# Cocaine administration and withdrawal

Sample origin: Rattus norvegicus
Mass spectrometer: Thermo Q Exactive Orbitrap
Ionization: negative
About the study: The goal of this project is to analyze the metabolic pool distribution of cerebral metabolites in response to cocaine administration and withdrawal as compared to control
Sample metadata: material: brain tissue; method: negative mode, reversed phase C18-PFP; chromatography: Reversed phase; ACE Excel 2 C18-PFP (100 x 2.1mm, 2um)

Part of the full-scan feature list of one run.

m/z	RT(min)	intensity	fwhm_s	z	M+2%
325.2	4.99	1.2e4	5	-	-
708.4	4.99	8.5e3	4	-	-
625.2	4.99	8.0e3	3	1	-
277.2	4.99	7.3e3	4	-	-
432.4	4.99	6.3e3	4	-	-
464.3	5.00	3.2e4	2	1	-
422.3	5.00	3.1e4	2	-	-
195.1	5.00	2.3e4	2	-	-
343.3	5.00	1.7e4	3	-	-
486.3	5.00	8.1e3	2	-	-
900.1	5.00	6.6e3	5	-	-
522.3	5.00	5.9e3	5	-	-
988.3	5.00	1.0e4	5	-	-
879.3	5.00	7.9e3	3	-	-
858.7	5.00	6.7e3	4	-	-
786.9	5.00	5.7e3	5	-	-
921.3	5.01	2.7e4	4	1	11
292.1	5.01	2.6e4	2	-	-
355.2	5.01	1.5e4	2	-	-
453.1	5.01	1.0e4	2	-	-
376.3	5.01	9.5e3	2	-	-
443.3	5.01	9.4e3	2	-	-
472.6	5.01	8.7e3	3	-	-
920.2	5.01	8.6e3	4	-	-
454.2	5.01	8.6e3	2	-	-
927.2	5.01	7.6e3	2	1	-
236.2	5.01	7.5e3	2	-	-
875.3	5.01	6.3e3	3	-	-
702.4	5.01	6.2e3	3	-	-
598.5	5.01	6.1e3	4	-	-
474.2	5.01	5.7e3	4	-	-
539.0	5.02	3.1e4	2	1	-
429.3	5.02	2.7e4	2	-	-
859.5	5.02	2.3e4	2	-	-
903.2	5.02	2.2e4	3	1	-
860.6	5.02	2.0e4	2	-	-
596.7	5.02	1.7e4	3	1	-
505.2	5.02	1.7e4	2	1	-
217.2	5.02	1.4e4	2	-	-
921.0	5.02	1.2e4	2	-	-
513.2	5.02	1.1e4	3	-	-
965.4	5.02	1.1e4	3	1	-
700.3	5.02	1.0e4	3	-	-
552.8	5.02	9.9e3	5	1	-
473.4	5.02	8.9e3	4	-	-
905.3	5.02	7.7e3	3	1	-
504.4	5.02	7.5e3	3	-	-
507.1	5.02	6.6e3	9	-	-
495.3	5.02	5.7e3	5	-	-
215.2	5.03	2.3e4	1	-	-
211.2	5.03	1.9e4	3	1	-
490.4	5.03	1.9e4	3	-	-
313.3	5.03	1.6e4	6	-	-
530.8	5.03	1.2e4	2	-	-
854.9	5.03	8.5e3	2	-	-
619.1	5.03	7.3e3	5	1	-
554.8	5.03	6.8e3	3	-	-
532.2	5.03	6.8e3	4	-	-
629.3	5.03	6.8e3	4	-	-
533.4	5.03	6.5e3	6	-	-
285.1	5.03	2.4e4	2	-	-
449.3	5.03	2.4e4	3	-	-
235.2	5.03	2.2e4	3	-	-
341.3	5.03	1.8e4	2	1	-
194.9	5.03	1.3e4	3	-	-
300.2	5.03	1.3e4	2	-	-
127.1	5.03	8.5e3	3	-	-
962.3	5.03	6.2e3	4	-	-
891.3	5.03	6.2e3	2	1	-
601.5	5.03	6.2e3	3	-	-
512.4	5.04	7.6e3	6	-	-
151.1	5.04	6.6e3	12	-	-
460.3	5.04	5.6e3	5	-	-
607.4	5.05	1.8e4	4	-	-
417.2	5.05	1.8e4	3	-	-
608.6	5.05	1.4e4	2	-	-
392.4	5.05	1.3e4	3	-	-
531.4	5.05	1.2e4	1	-	-
951.3	5.05	1.2e4	3	-	-
537.4	5.05	1.1e4	3	-	-
393.1	5.05	9.6e3	3	1	-
763.8	5.05	8.3e3	6	-	-
637.2	5.05	7.5e3	2	-	-
433.1	5.05	7.1e3	2	-	-
406.4	5.05	5.9e3	5	-	-
350.3	5.05	5.7e3	5	-	-
949.9	5.05	5.5e3	3	-	-
581.4	5.05	5.5e3	6	-	-
386.4	5.05	7.1e3	4	-	-
812.9	5.05	5.8e3	6	-	-
737.0	5.05	5.7e3	3	-	-
230.2	5.06	1.5e4	2	1	-
938.1	5.06	8.2e3	9	-	-
273.9	5.06	7.8e3	2	-	-
291.3	5.07	1.4e4	10	-	-
206.4	5.07	1.1e4	2	-	-
913.8	5.07	9.0e3	3	-	-
413.3	5.07	8.8e3	5	-	-
633.2	5.07	7.6e3	4	-	-
549.3	5.07	7.2e3	5	-	-
149.1	5.07	7.1e3	2	-	-
441.2	5.07	6.9e3	7	-	-
665.4	5.07	6.6e3	3	-	-
742.1	5.07	6.2e3	5	-	-
506.7	5.07	5.9e3	3	-	-
327.2	5.07	3.2e4	3	-	-
229.0	5.07	1.6e4	3	-	-
328.4	5.07	1.5e4	2	-	-
205.2	5.07	1.1e4	2	-	-
466.4	5.07	1.1e4	18	-	-
980.3	5.07	7.3e3	4	1	-
805.4	5.07	7.2e3	3	-	-
467.5	5.07	6.7e3	3	-	-
678.3	5.07	5.6e3	5	-	-
653.3	5.07	5.6e3	10	-	-
643.5	5.07	5.6e3	5	-	-
444.4	5.07	5.5e3	11	-	-
185.1	5.08	2.8e4	2	-	-
361.1	5.08	2.3e4	2	-	-
524.6	5.08	1.6e4	3	-	-
494.3	5.08	8.1e3	5	-	-
489.2	5.08	6.8e3	6	-	-
572.2	5.08	6.2e3	6	-	-
991.1	5.08	5.5e3	3	-	-
885.9	5.09	9.3e3	5	-	-
488.2	5.09	9.2e3	5	-	-
985.4	5.09	8.0e3	2	-	-
486.6	5.09	7.4e3	3	-	-
370.5	5.09	6.7e3	3	-	-
934.7	5.09	6.4e3	3	-	-
772.2	5.09	5.9e3	8	-	-
209.2	5.10	1.9e4	2	-	-
263.2	5.10	1.1e4	5	-	-
412.3	5.10	9.7e3	3	-	-
968.2	5.10	5.5e3	4	-	-
265.2	5.10	2.4e4	2	-	-
898.2	5.10	8.6e3	5	1	-
301.1	5.11	1.7e4	3	-	-
499.4	5.11	9.2e3	5	-	-
501.3	5.11	7.9e3	3	-	-
715.2	5.11	7.7e3	3	-	-
619.3	5.11	7.6e3	3	-	-
793.1	5.11	7.0e3	2	-	-
421.1	5.11	6.6e3	7	-	-
823.5	5.11	6.1e3	5	-	-
609.3	5.11	5.8e3	4	-	-
708.5	5.11	5.6e3	3	-	-
315.2	5.12	3.5e4	3	-	-
487.3	5.12	9.3e3	3	-	-
464.1	5.12	9.2e3	2	-	-
432.2	5.12	8.1e3	5	-	-
832.6	5.12	6.6e3	5	-	-
631.5	5.12	6.4e3	2	-	-
976.4	5.12	5.9e3	2	-	-
329.3	5.12	3.0e4	2	-	-
288.1	5.12	1.8e4	2	-	-
233.2	5.12	1.6e4	2	-	-
703.3	5.12	1.2e4	2	-	-
611.4	5.12	8.1e3	4	-	-
854.9	5.12	7.6e3	5	-	-
888.9	5.12	7.6e3	5	-	-
904.6	5.12	7.1e3	4	-	-
264.4	5.12	6.8e3	7	-	-
363.2	5.12	6.1e3	9	-	-
602.3	5.12	5.6e3	3	-	-
673.4	5.12	5.6e3	7	-	-
830.1	5.12	5.5e3	5	-	-
498.4	5.13	3.5e4	2	-	-
337.3	5.13	2.4e4	2	-	-
790.4	5.13	9.6e3	4	-	-
999.0	5.13	8.9e3	4	-	-
443.1	5.13	8.0e3	3	-	-
810.4	5.13	7.0e3	4	-	-
960.4	5.13	6.6e3	7	1	-
302.3	5.13	6.2e3	5	-	-
792.3	5.13	6.1e3	4	-	-
477.3	5.13	6.1e3	4	-	-
566.6	5.13	5.5e3	3	-	-
493.0	5.14	1.7e4	2	-	-
739.4	5.14	1.5e4	4	-	-
479.3	5.14	1.5e4	2	-	-
430.3	5.14	1.4e4	2	-	-
784.8	5.14	1.1e4	4	-	-
949.2	5.14	1.0e4	2	-	-
878.7	5.14	7.7e3	2	-	-
514.1	5.14	6.0e3	3	-	-
892.4	5.14	6.0e3	4	-	-
676.5	5.14	5.9e3	3	-	-
887.7	5.14	5.6e3	5	-	-
740.7	5.15	3.3e4	2	-	-
679.3	5.15	3.2e4	3	1	-
416.2	5.15	1.6e4	2	-	-
701.2	5.15	1.4e4	2	1	-
235.2	5.15	1.4e4	4	-	-
381.4	5.15	1.3e4	3	-	-
903.9	5.15	9.5e3	2	-	-
408.3	5.15	9.0e3	2	-	-
539.3	5.15	7.5e3	8	1	-
777.0	5.15	7.0e3	4	-	-
373.3	5.15	7.0e3	5	-	-
489.2	5.15	6.0e3	4	-	-
925.3	5.15	5.7e3	4	-	-
457.3	5.15	3.6e4	2	1	-
285.3	5.15	2.5e4	2	-	-
868.0	5.15	2.4e4	2	-	-
905.6	5.15	1.2e4	3	-	-
722.5	5.15	1.2e4	3	-	-
513.0	5.15	9.8e3	3	-	-
563.3	5.15	9.6e3	2	-	-
515.3	5.15	6.5e3	4	-	-
388.2	5.15	6.3e3	2	-	-
181.1	5.15	6.1e3	7	-	-
462.4	5.15	5.8e3	4	-	-
437.4	5.15	5.7e3	4	-	-
475.1	5.16	1.9e4	3	-	-
341.3	5.16	1.4e4	5	-	-
414.3	5.16	1.4e4	4	-	-
506.5	5.16	1.1e4	3	-	-
906.9	5.16	1.1e4	5	-	-
483.2	5.16	1.1e4	2	-	-
425.1	5.16	8.8e3	2	-	-
254.4	5.16	8.1e3	4	-	-
855.7	5.16	8.1e3	4	-	-
785.8	5.16	7.4e3	3	-	-
422.5	5.16	6.7e3	3	-	-
753.5	5.16	5.7e3	7	-	-
802.3	5.16	5.6e3	6	-	-
581.1	5.16	5.5e3	4	-	-
471.0	5.16	2.2e4	1	-	-
493.7	5.16	2.0e4	3	-	-
472.0	5.16	1.9e4	1	-	-
470.1	5.16	1.6e4	1	-	-
203.2	5.16	1.5e4	2	-	-
460.2	5.16	1.4e4	4	-	-
518.4	5.16	1.3e4	1	-	-
394.3	5.16	1.2e4	1	-	-
115.0	5.16	1.1e4	90	-	-
893.2	5.16	8.0e3	3	-	-
627.3	5.16	7.4e3	3	-	-
912.6	5.16	7.0e3	4	-	-
707.5	5.16	7.0e3	4	-	-
484.3	5.16	6.7e3	4	-	-
999.7	5.16	6.5e3	4	-	-
813.8	5.16	6.5e3	3	-	-
934.3	5.16	5.7e3	3	-	-
602.6	5.17	2.7e4	1	-	-
402.2	5.17	2.5e4	3	-	-
966.5	5.17	2.2e4	2	1	-
559.3	5.17	1.5e4	2	-	-
682.8	5.17	1.5e4	3	-	-
741.5	5.17	9.9e3	3	-	-
535.2	5.17	6.2e3	4	-	-
748.5	5.18	2.2e4	1	-	-
727.1	5.18	2.1e4	2	-	-
833.9	5.18	2.0e4	2	1	-
705.2	5.18	2.0e4	2	1	-
427.5	5.18	1.6e4	2	-	-
362.3	5.18	1.3e4	2	-	-
824.7	5.18	9.8e3	2	-	-
485.6	5.18	9.6e3	4	-	-
810.9	5.18	9.2e3	2	1	-
800.8	5.18	7.8e3	5	-	-
853.4	5.18	7.0e3	3	-	-
718.6	5.18	5.9e3	4	-	-
417.2	5.18	2.6e4	2	1	-
359.3	5.18	2.4e4	2	-	-
900.0	5.18	2.4e4	2	-	-
385.2	5.18	1.7e4	3	-	-
384.6	5.18	1.7e4	2	-	-
263.2	5.18	1.7e4	2	-	-
788.3	5.18	1.2e4	4	1	-
429.0	5.18	1.1e4	2	-	-
613.5	5.18	1.0e4	4	-	-
766.3	5.18	9.6e3	4	-	-
565.4	5.18	9.4e3	2	-	-
781.1	5.18	6.8e3	4	-	-
547.6	5.18	6.0e3	3	-	-
292.4	5.18	5.9e3	2	-	-
370.3	5.19	1.9e4	2	-	-
384.3	5.19	9.1e3	4	-	-
481.7	5.19	8.4e3	3	-	-
577.2	5.19	7.4e3	3	-	-
950.9	5.20	3.1e4	3	-	-
770.9	5.20	2.7e4	6	1	-
850.1	5.20	2.3e4	2	-	-
751.3	5.20	2.0e4	4	-	-
873.9	5.20	1.7e4	4	-	-
343.3	5.20	1.4e4	6	-	-
321.3	5.20	1.4e4	4	-	-
958.3	5.20	1.1e4	4	-	-
453.3	5.20	1.1e4	6	-	-
337.3	5.20	1.1e4	4	-	-
129.0	5.20	1.1e4	3	-	-
198.2	5.20	9.6e3	2	-	-
438.3	5.20	7.7e3	2	-	-
906.2	5.20	7.6e3	4	-	-
920.2	5.20	7.1e3	3	-	-
869.1	5.20	6.6e3	6	-	-
573.3	5.20	6.1e3	4	-	-
277.3	5.21	3.5e4	2	-	-
562.7	5.21	2.7e4	2	-	-
461.2	5.21	2.5e4	2	-	-
387.1	5.21	2.4e4	2	-	-
541.3	5.21	1.9e4	2	-	-
433.2	5.21	1.3e4	5	-	-
410.3	5.21	1.3e4	2	-	-
310.3	5.21	1.3e4	2	-	-
888.5	5.21	1.3e4	3	-	-
783.7	5.21	9.3e3	2	-	-
964.3	5.21	8.9e3	2	-	-
710.1	5.21	8.1e3	2	-	-
155.1	5.21	6.1e3	3	-	-
929.6	5.21	6.0e3	3	-	-
876.2	5.21	2.8e4	4	-	-
296.4	5.21	2.1e4	3	-	-
383.3	5.21	1.7e4	2	-	-
463.3	5.21	1.5e4	2	-	-
350.4	5.21	1.2e4	2	-	-
315.2	5.21	1.2e4	4	-	-
121.1	5.21	1.0e4	7	-	-
530.4	5.21	7.9e3	3	-	-
815.2	5.21	7.8e3	8	-	-
551.1	5.21	6.7e3	3	-	-
754.5	5.21	6.3e3	6	-	-
985.4	5.21	6.2e3	4	-	-
639.4	5.21	6.0e3	5	-	-
275.2	5.21	6.0e3	3	-	-
566.3	5.21	5.9e3	4	-	-
850.6	5.22	3.5e4	2	-	-
307.3	5.22	2.9e4	2	1	-
243.3	5.22	2.6e4	3	-	-
403.2	5.22	2.4e4	2	-	-
957.4	5.22	2.3e4	2	-	-
287.2	5.22	2.2e4	3	-	-
861.3	5.22	2.1e4	3	-	-
451.2	5.22	1.6e4	2	-	-
878.2	5.22	1.3e4	5	-	-
854.4	5.22	1.2e4	3	-	-
113.0	5.22	1.2e4	8	-	-
94.9	5.22	1.1e4	2	-	-
956.7	5.22	1.1e4	4	-	-
559.7	5.22	9.8e3	4	-	-
752.6	5.22	8.3e3	5	-	-
456.4	5.22	7.6e3	5	-	-
661.9	5.22	6.6e3	2	-	-
638.2	5.22	6.0e3	4	-	-
763.2	5.22	3.2e4	6	-	-
864.1	5.22	3.0e4	3	-	-
380.9	5.22	2.5e4	2	1	-
711.0	5.22	2.2e4	4	-	-
404.4	5.22	1.9e4	4	-	-
687.4	5.22	1.8e4	7	-	-
389.2	5.22	1.6e4	3	-	-
903.8	5.22	1.4e4	5	1	-
322.3	5.22	1.1e4	4	-	-
348.8	5.22	1.1e4	2	-	-
713.1	5.22	9.8e3	5	-	-
491.4	5.22	9.7e3	6	-	-
913.4	5.22	8.3e3	6	-	-
650.7	5.22	8.2e3	4	-	-
426.3	5.22	8.1e3	4	-	-
294.1	5.22	7.5e3	5	-	-
628.7	5.22	7.1e3	6	-	-
158.2	5.22	6.8e3	2	-	-
531.9	5.22	5.6e3	2	-	-
457.5	5.23	3.3e4	2	1	-
822.6	5.23	2.8e4	5	1	-
834.6	5.23	2.3e4	3	-	-
388.2	5.23	2.1e4	4	-	-
375.1	5.23	1.8e4	2	-	-
776.0	5.23	1.7e4	3	-	-
395.3	5.23	1.5e4	5	-	-
719.5	5.23	1.5e4	3	1	-
699.7	5.23	1.4e4	2	-	-
931.0	5.23	1.3e4	3	-	-
933.6	5.23	1.3e4	2	-	-
972.2	5.23	1.3e4	4	1	-
205.2	5.23	1.2e4	2	-	-
476.2	5.23	1.2e4	3	-	-
733.1	5.23	1.1e4	7	-	-
431.2	5.23	1.1e4	7	-	-
680.0	5.23	1.1e4	5	-	-
744.3	5.23	1.1e4	5	-	-
636.0	5.23	9.8e3	2	-	-
543.6	5.23	9.3e3	1	-	-
161.1	5.23	9.3e3	5	-	-
454.3	5.23	9.0e3	7	-	-
693.4	5.23	8.7e3	5	-	-
753.3	5.23	8.3e3	3	-	-
615.4	5.23	8.1e3	5	-	-
786.3	5.23	7.9e3	4	-	-
692.5	5.23	7.7e3	3	-	-
342.5	5.23	7.6e3	5	-	-
183.1	5.23	7.5e3	3	-	-
379.3	5.23	7.4e3	10	-	-
643.5	5.23	7.1e3	2	-	-
434.3	5.23	6.7e3	5	-	-
646.8	5.23	6.6e3	2	-	-
708.4	5.23	6.4e3	6	-	-
943.4	5.23	6.2e3	2	-	-
